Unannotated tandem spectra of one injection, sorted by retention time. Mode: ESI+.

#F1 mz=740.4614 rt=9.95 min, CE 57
102.125 (14)
103.129 (4)
104.105 (5)
106.947 (100)
107.024 (6)
119.086 (9)
121.064 (16)
123.124 (4)
131.091 (3)
132.090 (5)
133.101 (3)
147.081 (6)
149.095 (3)
150.973 (3)
168.099 (3)
184.071 (4)
247.203 (13)
282.312 (4)
291.223 (6)
297.113 (4)
309.269 (3)

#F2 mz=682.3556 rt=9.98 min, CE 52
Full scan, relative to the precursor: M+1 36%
147.112 (46)
175.009 (8)
176.108 (12)
221.032 (11)
296.177 (6)
337.022 (100)
393.084 (64)
442.490 (17)
445.198 (5)
449.141 (7)
469.106 (46)
525.202 (25)
581.201 (12)
581.228 (25)
581.574 (14)

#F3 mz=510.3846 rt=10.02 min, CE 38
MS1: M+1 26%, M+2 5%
104.105 (100)
105.111 (4)
124.998 (28)
166.060 (15)
184.070 (50)
240.093 (4)

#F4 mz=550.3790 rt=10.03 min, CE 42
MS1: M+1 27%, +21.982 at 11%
103.085 (3)
104.106 (89)
105.108 (4)
119.089 (3)
124.997 (13)
166.059 (15)
181.023 (4)
184.070 (100)
185.072 (4)
199.084 (4)
256.258 (4)

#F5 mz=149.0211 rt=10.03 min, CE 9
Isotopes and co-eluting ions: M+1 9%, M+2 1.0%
121.026 (50)
122.026 (4)
149.020 (100)

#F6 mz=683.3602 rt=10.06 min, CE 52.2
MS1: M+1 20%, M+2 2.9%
141.070 (8)
147.116 (20)
151.017 (4)
161.129 (5)
163.012 (15)
165.029 (4)
175.010 (4)
201.060 (4)
225.084 (4)
227.043 (9)
239.041 (13)
260.991 (5)
337.020 (100)
338.021 (10)
393.082 (46)
394.080 (16)
469.113 (19)
525.147 (6)
525.171 (48)
526.174 (8)
581.232 (31)
582.242 (8)

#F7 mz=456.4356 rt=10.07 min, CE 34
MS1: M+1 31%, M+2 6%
102.090 (29)
103.092 (6)
105.068 (5)
109.099 (10)
142.119 (19)
168.037 (6)
171.070 (5)
174.145 (10)
200.197 (56)
201.161 (6)
201.198 (14)
218.209 (8)
227.197 (100)
228.202 (16)
228.227 (38)
255.226 (15)
256.231 (7)
256.261 (71)
257.263 (28)
274.268 (6)
283.258 (48)
284.263 (9)

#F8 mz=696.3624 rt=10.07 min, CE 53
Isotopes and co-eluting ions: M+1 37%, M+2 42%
106.947 (23)
119.084 (5)
129.072 (3)
141.068 (12)
147.115 (40)
161.130 (7)
163.014 (9)
175.013 (6)
239.043 (13)
295.106 (4)
337.019 (100)
338.020 (8)
393.080 (42)
394.084 (6)
413.049 (6)
469.111 (16)
470.118 (4)
525.172 (24)
581.236 (16)
582.231 (3)

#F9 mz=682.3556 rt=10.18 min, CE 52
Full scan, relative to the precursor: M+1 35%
101.069 (15)
111.040 (13)
121.093 (23)
130.119 (10)
133.001 (14)
159.075 (16)
161.127 (13)
163.017 (29)
165.031 (10)
239.043 (26)
295.104 (12)
299.138 (20)
337.016 (100)
393.081 (74)
413.049 (15)
426.232 (11)
449.137 (36)
469.114 (22)
525.176 (31)
581.239 (19)
581.281 (22)
648.389 (18)

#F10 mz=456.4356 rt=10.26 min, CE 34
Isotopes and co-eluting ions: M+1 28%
102.090 (31)
103.092 (18)
109.100 (10)
121.058 (9)
128.137 (11)
200.197 (84)
201.201 (33)
218.208 (11)
227.199 (74)
227.226 (9)
228.201 (22)
228.224 (21)
229.235 (10)
255.227 (15)
256.232 (15)
256.260 (100)
257.262 (16)
274.266 (18)
283.259 (73)
284.258 (20)
300.282 (10)
456.433 (16)

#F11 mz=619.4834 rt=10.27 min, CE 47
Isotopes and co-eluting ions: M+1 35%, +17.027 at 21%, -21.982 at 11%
104.112 (16)
114.052 (18)
130.075 (18)
139.109 (13)
145.099 (14)
171.112 (15)
184.068 (64)
185.080 (16)
185.169 (27)
201.103 (13)
207.079 (18)
225.119 (18)
225.157 (14)
285.211 (17)
293.139 (17)
321.223 (22)
337.228 (42)
339.243 (100)
401.090 (13)
617.462 (38)
617.583 (16)
619.486 (38)

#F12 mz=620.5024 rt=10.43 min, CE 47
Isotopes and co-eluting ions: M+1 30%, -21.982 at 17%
104.103 (9)
107.084 (7)
109.100 (10)
111.118 (9)
115.097 (6)
119.083 (9)
121.100 (11)
133.098 (10)
135.113 (18)
147.115 (9)
149.095 (7)
153.124 (9)
157.062 (7)
184.072 (24)
187.148 (10)
233.144 (5)
233.224 (6)
242.284 (5)
335.324 (8)
339.245 (100)
340.247 (23)
369.294 (7)

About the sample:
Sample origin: Homo sapiens
MS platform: Agilent 6550 QTOF
Run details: method: RPLC positive mode; material: follicular fluid; fertility status: Control; sample source: Follicular fluid
Study: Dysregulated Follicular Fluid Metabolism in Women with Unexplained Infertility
